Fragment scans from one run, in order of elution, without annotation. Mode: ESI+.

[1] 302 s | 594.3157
98.956 26
154.989 100
173.001 43
234.962 53
252.973 92
299.282 13
379.252 17
397.265 9
551.270 24
594.320 15

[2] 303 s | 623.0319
393.963 15
413.970 11
415.967 11
455.984 13
475.991 18
477.986 31
540.004 81
541.007 9
558.015 25
623.032 100

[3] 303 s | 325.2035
105.044 11
119.060 7
133.075 6
147.096 6
157.079 12
169.081 6
171.095 9
183.096 9
199.133 7
325.204 100

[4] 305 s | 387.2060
157.079 18
159.097 20
173.109 14
277.128 36
326.204 15
327.221 13
341.172 27
359.180 33
385.227 62
387.209 100

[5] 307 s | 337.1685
105.044 11
107.060 9
119.060 12
123.056 10
137.074 10
143.061 10
145.079 13
159.097 10
175.127 10
337.168 100

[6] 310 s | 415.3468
70.034 24
113.045 7
115.061 100
116.045 35
121.077 5
133.073 8
158.059 6
379.324 6
380.308 8
398.320 7

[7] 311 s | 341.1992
91.027 11
105.043 10
119.061 12
121.075 15
133.080 11
145.075 14
159.095 9
161.072 9
339.181 23
341.198 100

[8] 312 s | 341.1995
93.041 5
105.043 5
109.075 5
119.062 10
133.076 9
145.078 8
149.076 9
285.208 6
339.187 7
341.199 100

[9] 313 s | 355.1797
95.022 85
105.042 100
107.059 90
119.059 50
121.076 68
133.078 50
145.080 70
169.084 59
171.097 66
339.151 68

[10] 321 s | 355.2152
91.026 12
143.064 12
145.076 9
159.095 8
161.077 13
173.112 9
183.095 14
297.129 8
310.180 14
355.217 100

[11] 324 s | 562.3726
104.080 61
105.084 4
132.078 21
562.372 100

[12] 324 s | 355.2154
84.932 7
105.045 8
107.058 8
159.095 8
161.073 9
173.112 10
174.077 8
213.036 8
241.105 11
355.216 100

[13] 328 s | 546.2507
145.080 1
184.050 1
188.899 1
206.912 1
446.194 1
448.210 2
494.001 1
508.180 1
516.227 1
546.251 100

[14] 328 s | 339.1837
79.023 3
107.058 4
142.055 5
145.079 3
149.074 5
159.095 3
161.076 4
171.096 5
294.263 3
339.183 100

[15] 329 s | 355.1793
90.951 14
93.040 15
105.043 10
119.060 18
121.077 15
133.075 11
173.072 20
296.282 50
353.300 12
355.176 100

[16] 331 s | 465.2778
104.080 20
124.996 18
195.156 17
211.078 67
217.138 18
277.165 43
319.173 17
341.169 17
379.198 82
465.279 100

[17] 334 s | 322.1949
105.043 5
121.076 6
145.078 5
159.095 5
161.052 9
171.073 35
180.079 100
189.085 87
198.090 6
322.195 41

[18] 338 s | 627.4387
322.195 10
322.697 5
323.190 5
325.204 100
326.207 21
327.218 10

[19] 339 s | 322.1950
107.060 19
119.059 17
121.077 17
145.081 15
147.096 15
159.096 19
171.073 44
180.079 100
189.084 76
322.195 22

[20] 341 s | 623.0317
393.964 18
413.971 10
415.966 12
455.982 16
475.991 15
477.985 29
540.004 84
541.006 10
558.016 28
623.032 100

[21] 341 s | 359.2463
110.951 2
167.017 2
221.028 2
247.050 3
297.174 2
341.169 27
342.171 6
357.192 6
357.227 2
359.247 100

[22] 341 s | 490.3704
104.080 55
105.084 3
132.078 18
490.370 100

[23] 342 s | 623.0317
393.964 18
413.970 10
415.967 10
455.983 16
475.991 19
477.986 29
540.003 75
541.006 9
558.015 25
623.032 100

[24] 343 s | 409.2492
107.059 10
124.995 15
149.071 9
193.067 20
211.078 100
212.081 8
221.135 11
323.173 18
391.234 8
409.248 33

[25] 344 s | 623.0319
154.989 17
252.973 13
393.965 21
415.968 12
455.981 16
475.989 19
477.986 32
540.003 84
558.015 26
623.032 100

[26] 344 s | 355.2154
105.042 12
147.092 6
148.065 6
159.096 9
182.089 6
203.126 9
339.187 10
341.174 12
353.161 6
355.215 100

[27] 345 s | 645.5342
264.255 79
280.253 27
325.203 38
327.219 37
343.214 24
502.496 91
503.500 30
520.505 100
521.508 31
601.287 33

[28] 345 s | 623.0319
154.989 21
252.973 18
393.964 19
413.971 12
455.982 16
475.990 19
477.986 32
540.004 80
558.016 29
623.031 100

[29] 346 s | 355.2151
109.042 7
131.062 12
135.057 8
161.074 8
183.099 6
187.130 6
189.073 7
199.131 10
341.166 9
355.216 100

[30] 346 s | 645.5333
264.255 76
280.251 34
325.205 36
327.219 25
341.201 35
502.495 100
503.497 43
520.507 90
521.508 42
601.287 39

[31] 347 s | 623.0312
154.989 13
393.963 18
413.970 13
415.966 12
455.983 19
475.990 21
477.985 32
540.004 85
558.014 29
623.032 100

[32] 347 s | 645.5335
264.256 76
280.250 38
325.205 33
327.218 35
341.197 19
502.496 85
503.500 31
520.506 100
521.509 35
601.286 21

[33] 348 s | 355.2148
95.058 11
107.059 13
132.901 7
133.076 9
143.061 8
145.077 8
147.096 12
183.098 12
353.199 7
355.215 100

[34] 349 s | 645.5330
264.256 67
265.257 14
280.251 40
325.203 15
327.220 57
341.199 17
502.494 92
503.500 36
520.506 100
521.510 38

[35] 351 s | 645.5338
264.255 84
280.251 31
325.205 17
327.220 94
328.222 16
341.199 20
502.495 94
503.500 27
520.505 100
521.506 43

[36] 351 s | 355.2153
135.095 11
143.060 8
145.078 11
169.080 9
177.073 8
180.081 10
248.141 8
331.184 11
353.198 19
355.215 100

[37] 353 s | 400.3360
84.999 93
86.005 5
107.058 7
109.075 7
115.937 6
144.079 19
283.253 6
339.185 7
341.266 15
400.334 100

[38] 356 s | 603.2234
498.202 54
499.210 76
500.216 32
501.218 13
526.193 14
527.206 76
528.205 34
529.188 13
543.196 17
603.224 100

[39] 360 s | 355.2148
107.059 7
123.091 6
135.090 6
145.078 8
157.084 6
230.124 9
291.119 6
313.210 10
353.156 6
355.214 100

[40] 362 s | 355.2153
105.044 5
109.039 4
159.091 4
166.057 6
229.023 4
243.045 3
265.058 4
312.313 3
353.201 5
355.216 100

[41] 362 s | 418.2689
136.049 3
150.067 7
171.012 2
218.135 18
219.141 6
286.199 3
354.268 40
355.271 11
403.249 6
418.268 100

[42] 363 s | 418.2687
109.023 3
136.049 5
150.068 7
159.097 4
218.136 18
286.204 3
354.267 51
355.273 12
403.242 5
418.268 100

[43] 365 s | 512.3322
75.013 21
85.072 14
88.010 43
98.957 100
106.023 22
154.989 69
173.001 35
185.998 13
327.316 34
425.299 22

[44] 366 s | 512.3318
75.014 26
88.010 44
98.957 89
106.023 40
154.989 100
173.000 43
306.305 26
324.319 26
327.317 29
425.299 26

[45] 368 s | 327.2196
105.043 8
133.078 4
143.062 4
145.079 5
157.080 4
169.080 5
171.098 6
213.145 4
325.206 12
327.220 100

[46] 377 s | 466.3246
154.989 6
294.304 100
295.307 24
312.315 27
313.319 7
392.286 6
448.314 5
466.326 9

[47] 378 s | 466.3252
154.989 6
294.304 100
295.307 27
312.315 26
313.319 6
392.286 5
448.314 6
466.325 10

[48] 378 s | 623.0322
393.964 15
413.970 10
415.967 12
455.983 15
475.989 18
477.986 29
540.004 81
541.007 9
558.015 25
623.032 100

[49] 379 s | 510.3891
86.067 11
104.080 100
105.083 9
124.975 22
166.043 4
184.054 87
185.058 7
510.389 78

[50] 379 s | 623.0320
393.964 18
413.972 10
415.966 11
455.983 17
475.991 18
477.986 28
540.004 84
541.005 7
558.015 25
623.032 100

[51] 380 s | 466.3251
104.079 5
154.990 6
294.304 100
295.307 18
312.316 21
313.322 8
315.150 8
392.285 7
407.159 6
466.322 9

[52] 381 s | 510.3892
86.067 10
104.080 100
105.083 8
124.975 20
184.054 78
185.057 5
510.389 62

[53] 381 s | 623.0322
325.203 36
393.964 16
415.966 10
455.982 14
475.990 15
477.985 30
540.004 78
541.007 10
558.014 25
623.032 100

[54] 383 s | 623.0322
325.203 20
393.963 18
413.970 11
415.966 10
455.984 14
475.989 14
477.985 30
540.004 80
558.016 26
623.032 100

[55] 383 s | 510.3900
86.068 15
102.064 22
104.080 100
124.975 22
145.077 4
166.042 6
184.054 88
510.389 61

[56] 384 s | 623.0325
393.963 18
413.971 14
415.966 12
455.982 18
475.990 17
477.985 32
540.004 83
541.007 10
558.015 26
623.031 100

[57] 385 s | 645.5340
264.255 68
265.259 16
280.252 34
327.217 9
502.496 100
503.497 41
518.488 10
520.505 84
521.511 31
522.519 10

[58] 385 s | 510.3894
86.067 14
102.064 12
104.080 100
105.085 8
124.975 19
130.060 6
181.006 6
184.054 91
508.368 12
510.388 74

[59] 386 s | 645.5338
264.255 75
265.259 18
280.250 33
341.198 11
343.216 11
502.495 100
503.497 39
520.507 88
521.508 43
643.432 14

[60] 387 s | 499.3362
98.957 100
107.059 8
116.969 11
154.988 14
173.000 57
215.130 9
341.173 10
496.325 63
496.824 51
497.326 41

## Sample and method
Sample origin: Sarcophyton trocheliophorum
Instrument: maXis
Sample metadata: setting: Turtle Cove; material: soft coral crude extract; latitude and longitude as deposited: 7.08 N, 134.26 E; method: C18 reverse phase, ESI positive, maXis; extract: dichloromethane-methanol (1:1)
Title: Sarcophyton coral samples from Palau
Keywords: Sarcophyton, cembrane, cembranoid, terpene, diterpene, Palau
